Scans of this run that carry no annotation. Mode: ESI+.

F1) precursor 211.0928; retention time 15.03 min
84.960=6
167.060=3
169.077=30
170.080=4
185.071=6
192.069=5
193.076=100
194.080=15

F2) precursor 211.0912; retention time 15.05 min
84.960=6
167.061=3
169.076=31
170.079=4
185.071=6
192.069=5
193.076=100
194.080=14

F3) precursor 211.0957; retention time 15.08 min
84.960=6
167.061=4
169.076=30
170.080=4
185.072=5
192.068=5
193.076=100
194.079=17

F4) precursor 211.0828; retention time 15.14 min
84.960=6
169.076=30
170.079=4
185.071=5
192.068=6
193.076=100
194.080=16

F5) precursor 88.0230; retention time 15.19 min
55.935=32
55.981=22
56.964=92
57.935=5
60.045=14
66.019=7
67.002=18
68.050=17
70.065=100
71.069=11
71.941=7
72.937=83
81.938=16
82.981=33

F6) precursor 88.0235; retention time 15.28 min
55.935=16
55.980=29
56.025=12
56.965=100
70.065=38
71.068=7
72.937=48
81.937=22
82.981=18
83.983=7

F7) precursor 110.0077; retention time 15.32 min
55.934=25
55.981=34
56.964=25
58.960=11
64.971=13
66.016=8
67.935=20
68.983=42
69.982=8
72.937=55
78.002=8
82.013=17
82.981=61
86.974=11
86.993=65
87.005=33
88.952=15
88.990=32
90.949=19
91.055=9
95.954=12
96.988=13
97.013=13
97.991=8
98.951=10
99.948=100
100.944=10
100.991=9

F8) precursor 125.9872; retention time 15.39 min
56.965=8
68.982=4
78.034=3
80.049=12
82.014=6
82.980=7
84.960=100
88.953=4
110.975=4
124.039=10

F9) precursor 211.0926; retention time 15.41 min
84.960=5
167.060=3
169.076=30
185.071=6
192.068=6
193.076=100
194.079=15

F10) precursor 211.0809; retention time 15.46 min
84.960=6
169.076=33
170.080=4
185.071=6
192.069=5
193.076=100
194.080=16

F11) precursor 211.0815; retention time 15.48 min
84.960=6
167.061=3
169.076=32
170.080=5
185.071=7
192.068=5
193.076=100
194.080=14

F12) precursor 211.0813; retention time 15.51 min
84.960=5
167.061=3
169.076=33
170.080=4
185.072=6
192.069=5
193.076=100
194.080=15

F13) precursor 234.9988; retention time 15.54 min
56.964=6
58.960=46
73.028=7
76.971=6
84.008=4
84.959=26
95.084=4
99.988=100
105.069=4
109.099=4
112.990=11
117.998=5
118.067=4
119.002=4
125.021=4
131.002=15
149.011=16
152.947=7
169.935=8
170.957=11
177.007=8
185.928=5
188.969=11
192.980=4
203.937=9
213.925=7
226.957=5
231.928=5

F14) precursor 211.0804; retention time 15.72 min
84.960=6
169.076=33
170.079=4
185.072=7
192.069=6
193.076=100
194.080=16

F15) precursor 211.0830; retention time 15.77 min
84.960=7
169.076=33
170.080=4
185.072=7
192.069=5
193.076=100
194.080=16

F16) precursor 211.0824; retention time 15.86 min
84.960=6
167.061=3
169.076=30
170.079=4
185.071=5
192.069=5
193.076=100
194.080=17

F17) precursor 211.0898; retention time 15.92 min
84.960=3
169.076=16
170.079=2
185.071=3
192.069=2
193.076=47
194.080=7
211.087=100

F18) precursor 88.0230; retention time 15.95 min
55.934=18
55.980=20
56.933=13
56.964=72
58.953=12
60.955=11
60.987=11
62.984=13
65.965=10
68.053=12
70.065=78
70.942=9
70.968=8
72.938=100
73.093=9
77.025=14
80.993=14
81.937=34
82.980=44
83.942=11
83.983=10

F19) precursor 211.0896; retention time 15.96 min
84.960=2
167.061=1
169.076=14
170.080=2
185.071=3
192.069=2
193.076=45
194.080=8
211.087=100

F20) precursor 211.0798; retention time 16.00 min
84.960=6
169.076=34
170.080=3
185.071=6
192.069=6
193.076=100
194.080=18

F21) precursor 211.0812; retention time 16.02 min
84.960=6
167.060=3
169.077=33
170.080=4
185.071=7
192.069=5
193.076=100
194.080=14

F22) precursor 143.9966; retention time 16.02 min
60.986=27
62.930=12
62.982=25
70.980=17
72.937=8
78.997=18
80.993=30
82.014=12
84.960=79
85.963=9
88.075=9
90.989=9
91.054=21
97.009=10
98.975=12
99.003=21
100.074=10
100.999=9
101.950=10
104.008=44
106.005=25
113.964=8
118.066=22
118.995=14
121.967=9
122.019=100
123.965=9
124.015=51

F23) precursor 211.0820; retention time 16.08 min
84.960=5
167.061=3
169.076=28
170.079=4
185.072=5
192.069=5
193.076=100
194.079=13

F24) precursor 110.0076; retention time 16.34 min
55.981=38
56.965=65
58.961=11
60.044=6
66.019=12
67.934=15
68.982=48
69.984=9
71.929=14
72.937=29
75.011=6
80.940=8
81.937=12
82.981=27
82.996=6
84.962=11
86.976=9
86.993=34
87.004=6
90.947=24
95.953=8
96.988=14
97.952=14
98.952=6
99.948=100
100.944=20
102.956=7
105.005=8

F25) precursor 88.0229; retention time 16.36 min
55.934=6
55.980=23
56.965=45
60.952=7
60.975=5
68.049=6
68.981=8
70.065=100
71.067=16
72.937=92
78.984=7
80.992=7
81.937=23
82.981=18
84.016=11
84.946=7
88.024=10

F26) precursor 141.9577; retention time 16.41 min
57.033=5
60.951=5
62.929=7
62.982=25
65.045=5
70.981=4
71.952=9
72.044=5
80.993=27
84.960=100
88.993=4
90.988=14
95.018=4
96.995=4
97.971=12
97.991=8
99.002=7
99.971=6
100.942=4
101.951=15
102.972=9
104.008=13
115.981=7
117.989=4
121.966=14
122.020=42
122.060=4
131.962=5

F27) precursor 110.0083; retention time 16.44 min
55.981=51
56.965=83
67.936=10
68.983=68
69.985=17
70.942=9
71.939=8
72.937=36
74.932=8
80.993=8
81.961=8
82.014=33
82.980=51
83.016=11
84.015=10
86.993=64
87.994=14
88.004=23
89.993=9
90.948=38
96.987=10
98.974=12
98.985=12
99.948=100
99.979=7
102.024=7
105.003=22
106.004=12

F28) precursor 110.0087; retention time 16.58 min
55.933=15
55.981=25
56.965=67
66.019=15
66.985=11
67.041=20
67.935=14
68.982=43
69.983=30
72.937=35
77.999=15
78.985=9
81.937=16
82.014=10
82.980=33
82.998=10
86.993=66
87.004=21
90.948=44
96.989=26
97.011=8
97.029=8
98.952=12
99.948=100
100.026=12
100.943=9
105.004=11
107.008=9

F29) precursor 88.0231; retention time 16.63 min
55.935=16
55.981=22
56.965=87
57.935=9
59.974=7
68.049=18
68.942=8
70.065=100
70.942=14
71.940=6
72.938=93
72.995=9
78.985=10
81.938=33
82.981=52
85.014=11

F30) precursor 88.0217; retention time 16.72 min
54.938=9
55.935=14
55.981=41
56.964=44
57.969=7
58.962=7
61.007=11
70.065=75
71.068=11
72.937=100
73.937=11
79.942=8
81.938=22
82.013=17
82.982=7
86.005=14
86.059=8

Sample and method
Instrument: maXis
Run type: blank
Dataset: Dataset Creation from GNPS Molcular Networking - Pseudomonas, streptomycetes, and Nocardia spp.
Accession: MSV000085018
